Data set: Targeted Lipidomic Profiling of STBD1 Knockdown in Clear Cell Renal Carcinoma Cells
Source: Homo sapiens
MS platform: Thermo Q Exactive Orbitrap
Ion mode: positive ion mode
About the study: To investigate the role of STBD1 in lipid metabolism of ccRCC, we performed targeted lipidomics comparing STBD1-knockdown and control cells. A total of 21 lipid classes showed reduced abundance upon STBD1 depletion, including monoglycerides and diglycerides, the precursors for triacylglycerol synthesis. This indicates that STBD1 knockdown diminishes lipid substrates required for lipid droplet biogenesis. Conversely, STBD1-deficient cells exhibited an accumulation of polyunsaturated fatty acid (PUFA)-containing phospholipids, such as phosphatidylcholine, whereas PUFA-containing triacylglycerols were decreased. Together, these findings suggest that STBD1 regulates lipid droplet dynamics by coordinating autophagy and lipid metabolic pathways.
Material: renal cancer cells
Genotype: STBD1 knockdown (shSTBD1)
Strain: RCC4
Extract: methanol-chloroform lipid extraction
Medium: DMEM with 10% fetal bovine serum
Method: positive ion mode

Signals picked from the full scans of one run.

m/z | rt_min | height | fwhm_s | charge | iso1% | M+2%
1416.991 | 15.14 | 5.0e4 | 10 | 1 | 70 | -
1421.946 | 15.14 | 4.4e4 | 10 | 1 | 99 | -
702.674 | 15.16 | 2.8e5 | 7 | 1 | 50 | -
680.693 | 15.16 | 2.5e5 | 7 | 1 | 46 | -
1443.009 | 15.19 | 6.5e4 | 10 | 1 | 86 | -
1447.962 | 15.19 | 5.3e4 | 12 | 1 | 92 | 39
574.492 | 15.19 | 3.3e4 | 16 | - | - | -
1426.985 | 15.22 | 3.9e4 | 13 | 1 | 51 | -
1469.023 | 15.27 | 5.6e4 | 16 | 1 | 78 | -
1474.984 | 15.27 | 4.6e4 | 10 | - | - | -
1496.962 | 15.27 | 3.1e4 | 8 | 1 | 48 | -
1517.944 | 15.27 | 2.6e4 | 8 | - | - | -
1453.001 | 15.30 | 4.3e4 | 10 | 1 | 53 | -
729.637 | 15.33 | 2.2e5 | 10 | 1 | 50 | -
886.760 | 15.33 | 2.8e4 | 13 | - | - | -
755.653 | 15.36 | 1.1e5 | 7 | - | - | -
877.784 | 15.36 | 5.2e4 | 12 | 1 | 61 | -
703.622 | 15.39 | 1.6e5 | 6 | - | - | -
441.299 | 15.41 | 7.5e4 | 8 | - | - | -
587.504 | 15.41 | 3.3e4 | 11 | - | - | -
341.268 | 15.41 | 2.9e4 | 10 | - | - | -
357.227 | 15.41 | 2.5e4 | 20 | - | - | -
832.241 | 15.41 | 2.4e4 | 10 | - | - | -
907.729 | 15.44 | 6.7e5 | 6 | 1 | 71 | -
901.647 | 15.44 | 4.9e5 | 6 | 1 | 61 | 26
909.751 | 15.44 | 2.9e5 | 6 | - | - | -
922.765 | 15.44 | 2.8e5 | 6 | 1 | 56 | -
745.632 | 15.44 | 1.9e5 | 5 | - | - | -
965.816 | 15.44 | 8.6e4 | 6 | - | - | -
723.626 | 15.44 | 8.2e4 | 6 | - | - | -
577.425 | 15.44 | 8.1e4 | 6 | - | - | -
234.221 | 15.44 | 4.6e4 | 50 | - | - | -
217.195 | 15.44 | 4.0e4 | 10 | - | - | -
265.252 | 15.44 | 3.4e4 | 41 | - | - | -
343.248 | 15.44 | 3.2e4 | 13 | - | - | -
610.185 | 15.44 | 3.2e4 | 36 | - | - | -
211.133 | 15.44 | 3.1e4 | 26 | - | - | -
666.508 | 15.44 | 3.1e4 | 54 | - | - | -
280.263 | 15.44 | 2.9e4 | 15 | - | - | -
227.164 | 15.44 | 2.9e4 | 15 | - | - | -
239.164 | 15.44 | 2.9e4 | 28 | - | - | -
380.337 | 15.44 | 2.5e4 | 47 | - | - | -
328.321 | 15.44 | 2.5e4 | 16 | - | - | -
680.722 | 15.44 | 2.5e4 | 33 | - | - | -
220.169 | 15.44 | 2.4e4 | 29 | - | - | -
399.347 | 15.44 | 2.4e4 | 45 | - | - | -
261.221 | 15.44 | 2.3e4 | 39 | - | - | -
1229.347 | 15.47 | 6.5e5 | 7 | 1 | 119 | -
766.692 | 15.47 | 2.9e5 | 8 | 1 | 43 | 16
1243.362 | 15.47 | 2.8e5 | 7 | 1 | 116 | -
740.676 | 15.47 | 2.2e5 | 8 | - | - | -
771.647 | 15.47 | 2.1e5 | 8 | 1 | 60 | 19
944.771 | 15.47 | 1.2e5 | 7 | 1 | 42 | -
949.725 | 15.47 | 1.0e5 | 7 | 1 | 61 | -
1445.944 | 15.47 | 9.0e4 | 8 | 1 | 71 | -
547.472 | 15.47 | 7.2e4 | 10 | - | - | -
1467.927 | 15.47 | 7.1e4 | 10 | 1 | 76 | 46
1392.993 | 15.47 | 6.4e4 | 8 | 1 | 61 | -
521.457 | 15.47 | 4.4e4 | 11 | - | - | -
1397.946 | 15.47 | 3.7e4 | 11 | 1 | 102 | -
1376.971 | 15.47 | 3.6e4 | 8 | - | - | -
918.755 | 15.47 | 3.2e4 | 15 | - | - | -
576.507 | 15.49 | 2.7e5 | 13 | - | - | -
1419.007 | 15.49 | 2.0e5 | 10 | 1 | 71 | 38
1423.962 | 15.49 | 1.7e5 | 10 | 1 | 68 | 43
1401.982 | 15.49 | 1.5e5 | 10 | 1 | 83 | 46
549.488 | 15.49 | 1.1e5 | 13 | - | - | -
928.773 | 15.49 | 9.8e4 | 16 | 1 | 74 | -
902.757 | 15.49 | 8.9e4 | 18 | 1 | 54 | -
1445.023 | 15.52 | 2.9e5 | 11 | 1 | 95 | 42
1427.997 | 15.52 | 2.7e5 | 10 | 1 | 90 | 38
1449.979 | 15.52 | 2.6e5 | 10 | 1 | 88 | 50
792.708 | 15.52 | 1.7e5 | 13 | 1 | 60 | 18
797.663 | 15.52 | 1.5e5 | 11 | 1 | 54 | -
1471.958 | 15.52 | 1.1e5 | 10 | 1 | 93 | 60
573.488 | 15.52 | 1.1e5 | 10 | 1 | 43 | -
842.724 | 15.52 | 8.9e4 | 7 | 1 | 52 | -
718.817 | 15.52 | 8.9e4 | 7 | - | - | -
1493.943 | 15.52 | 8.3e4 | 10 | 1 | 97 | -
847.680 | 15.52 | 6.9e4 | 15 | 1 | 57 | -
615.489 | 15.52 | 2.9e4 | 66 | - | - | -
869.743 | 15.55 | 1.0e5 | 7 | - | - | -
1042.863 | 15.55 | 1.0e5 | 8 | 1 | 72 | -
528.536 | 15.55 | 6.3e4 | 7 | 2 | 58 | -
641.512 | 15.55 | 4.3e4 | 15 | 1 | 55 | -
1056.064 | 15.55 | 3.9e4 | 16 | - | - | -
1471.039 | 15.58 | 2.9e5 | 8 | 1 | 86 | -
1454.012 | 15.58 | 2.5e5 | 8 | 1 | 81 | 44
1475.994 | 15.58 | 2.3e5 | 10 | 1 | 95 | 44
1497.975 | 15.58 | 1.2e5 | 10 | 1 | 86 | 50
1068.879 | 15.58 | 9.6e4 | 8 | 1 | 63 | -
473.265 | 15.58 | 8.4e4 | 15 | 1 | 28 | -
1012.832 | 15.58 | 7.4e4 | 7 | 1 | 56 | -
1058.873 | 15.58 | 5.9e4 | 15 | 1 | 73 | -
1032.858 | 15.58 | 5.3e4 | 11 | 1 | 61 | -
1578.919 | 15.58 | 2.6e4 | 11 | 1 | 90 | -
728.618 | 15.60 | 2.4e5 | 5 | 1 | 51 | -
599.504 | 15.60 | 1.4e5 | 11 | 1 | 31 | -
723.663 | 15.60 | 1.1e5 | 11 | - | - | -
1519.958 | 15.60 | 7.9e4 | 10 | 1 | 102 | -
744.592 | 15.60 | 6.7e4 | 11 | - | - | -
385.347 | 15.60 | 6.0e4 | 6 | - | - | -
367.336 | 15.60 | 5.8e4 | 6 | - | - | -
1094.894 | 15.60 | 4.5e4 | 6 | - | - | -
970.786 | 15.63 | 1.5e5 | 6 | 1 | 85 | -
823.679 | 15.63 | 1.4e5 | 11 | 1 | 66 | -
975.742 | 15.63 | 1.3e5 | 6 | 1 | 69 | -
996.802 | 15.63 | 7.5e4 | 6 | 1 | 92 | -
1001.758 | 15.63 | 7.4e4 | 6 | - | - | -
818.724 | 15.66 | 1.7e5 | 13 | 1 | 58 | -
849.694 | 15.66 | 1.7e5 | 11 | 1 | 63 | -
1497.052 | 15.66 | 5.3e4 | 11 | 1 | 90 | -
1434.026 | 15.66 | 4.6e4 | 19 | - | - | -
1437.979 | 15.66 | 4.1e4 | 10 | 1 | 95 | -
865.668 | 15.66 | 3.9e4 | 7 | - | - | -
839.653 | 15.66 | 3.8e4 | 8 | - | - | -
868.740 | 15.68 | 1.6e5 | 7 | - | - | -
873.694 | 15.68 | 1.4e5 | 7 | 1 | 74 | -
915.685 | 15.68 | 4.4e4 | 7 | - | - | -
540.535 | 15.68 | 2.7e4 | 49 | - | - | -
561.558 | 15.71 | 5.8e5 | 7 | 1 | 29 | -
894.755 | 15.71 | 3.1e5 | 8 | 1 | 66 | -
899.710 | 15.71 | 2.3e5 | 8 | 1 | 68 | -
369.351 | 15.71 | 2.0e5 | 11 | 1 | 29 | -
780.708 | 15.71 | 1.3e5 | 8 | 1 | 41 | -
785.663 | 15.71 | 1.0e5 | 8 | 1 | 57 | -
1442.012 | 15.71 | 9.9e4 | 8 | 1 | 80 | 47
1460.041 | 15.71 | 9.2e4 | 13 | - | - | -
256.263 | 15.71 | 8.5e4 | 120 | - | - | -
519.531 | 15.71 | 6.6e4 | 7 | 2 | 93 | -
1415.998 | 15.71 | 5.5e4 | 13 | 1 | 81 | -
625.520 | 15.71 | 5.4e4 | 32 | - | - | -
587.504 | 15.71 | 5.0e4 | 8 | - | - | -
754.693 | 15.71 | 4.6e4 | 11 | - | - | -
1038.055 | 15.71 | 4.5e4 | 8 | - | - | -
1486.979 | 15.71 | 2.6e4 | 13 | - | - | -
344.228 | 15.71 | 2.6e4 | 11 | - | - | -
469.393 | 15.71 | 2.4e4 | 28 | - | - | -
681.484 | 15.71 | 2.3e4 | 46 | - | - | -
920.770 | 15.74 | 2.6e5 | 10 | 1 | 76 | -
925.726 | 15.74 | 2.0e5 | 10 | 1 | 68 | -
801.854 | 15.74 | 1.4e5 | 11 | - | - | -
239.225 | 15.74 | 5.8e4 | 148 | - | - | -
1463.992 | 15.74 | 5.0e4 | 11 | 1 | 88 | 55
483.409 | 15.74 | 4.7e4 | 49 | - | - | -
941.701 | 15.74 | 4.7e4 | 8 | 1 | 65 | -
414.270 | 15.74 | 2.4e4 | 16 | - | - | -
811.679 | 15.77 | 7.9e4 | 11 | 1 | 59 | -
887.711 | 15.77 | 4.1e4 | 8 | - | - | -
882.756 | 15.77 | 3.8e4 | 18 | 1 | 69 | -
501.015 | 15.77 | 3.3e4 | 8 | 2 | 85 | -
1056.883 | 15.77 | 2.5e4 | 8 | - | - | -
946.786 | 15.79 | 3.1e5 | 8 | 1 | 82 | -
951.741 | 15.79 | 1.8e5 | 10 | 1 | 77 | -
977.757 | 15.79 | 1.7e5 | 8 | 1 | 63 | -
806.723 | 15.79 | 1.0e5 | 13 | 1 | 60 | -
459.249 | 15.79 | 5.1e4 | 49 | - | - | -
1447.961 | 15.79 | 4.3e4 | 13 | 1 | 111 | -
1485.972 | 15.79 | 4.1e4 | 13 | - | - | -
967.716 | 15.79 | 3.9e4 | 14 | - | - | -
708.629 | 15.79 | 3.8e4 | 10 | - | - | -
1469.944 | 15.79 | 3.8e4 | 10 | 1 | 132 | -
1399.962 | 15.79 | 3.3e4 | 10 | - | - | -
694.538 | 15.79 | 2.4e4 | 34 | - | - | -
1430.012 | 15.82 | 5.5e5 | 10 | 1 | 87 | 40
1451.994 | 15.82 | 4.3e5 | 11 | 1 | 77 | -
972.801 | 15.82 | 2.7e5 | 10 | 1 | 83 | -
1421.022 | 15.82 | 1.7e5 | 11 | 1 | 86 | -
1403.998 | 15.82 | 1.6e5 | 10 | 1 | 98 | 42
1473.973 | 15.82 | 1.5e5 | 11 | 1 | 105 | -
1425.977 | 15.82 | 1.4e5 | 11 | 1 | 79 | -
832.739 | 15.82 | 1.1e5 | 14 | 1 | 52 | -
1495.958 | 15.82 | 1.1e5 | 11 | 1 | 93 | -
579.534 | 15.82 | 4.2e4 | 46 | - | - | -
960.801 | 15.82 | 2.8e4 | 13 | - | - | -
257.174 | 15.82 | 2.6e4 | 50 | - | - | -
1553.912 | 15.82 | 2.6e4 | 8 | 1 | 134 | -
258.279 | 15.82 | 2.5e4 | 34 | - | - | -
1447.038 | 15.84 | 6.7e5 | 10 | 1 | 86 | 41
1456.027 | 15.84 | 6.5e5 | 8 | 1 | 88 | 42
827.869 | 15.84 | 6.3e5 | 6 | 1 | 57 | -
1478.009 | 15.84 | 5.1e5 | 8 | 1 | 88 | 44
875.710 | 15.84 | 4.6e5 | 8 | 1 | 55 | -
844.739 | 15.84 | 2.5e5 | 10 | 1 | 57 | -
802.857 | 15.84 | 6.9e4 | 10 | - | - | -
766.581 | 15.84 | 6.5e4 | 62 | - | - | -
837.695 | 15.84 | 5.9e4 | 11 | 1 | 54 | -
428.385 | 15.84 | 5.0e4 | 18 | - | - | -
1395.010 | 15.84 | 4.9e4 | 10 | 1 | 78 | -
761.588 | 15.84 | 4.5e4 | 44 | - | - | -
1001.023 | 15.84 | 4.0e4 | 23 | 1 | 90 | -
731.714 | 15.84 | 3.3e4 | 47 | - | - | -
1508.960 | 15.84 | 3.3e4 | 16 | 1 | 127 | -
1579.929 | 15.84 | 3.1e4 | 6 | 1 | 138 | -
341.268 | 15.84 | 2.6e4 | 18 | - | - | -
722.528 | 15.84 | 2.3e4 | 13 | - | - | -
1499.989 | 15.87 | 1.9e5 | 10 | 1 | 92 | 40
1521.974 | 15.87 | 1.1e5 | 10 | 1 | 109 | -
858.755 | 15.87 | 9.7e4 | 8 | 1 | 75 | -
863.710 | 15.87 | 7.3e4 | 13 | - | - | -
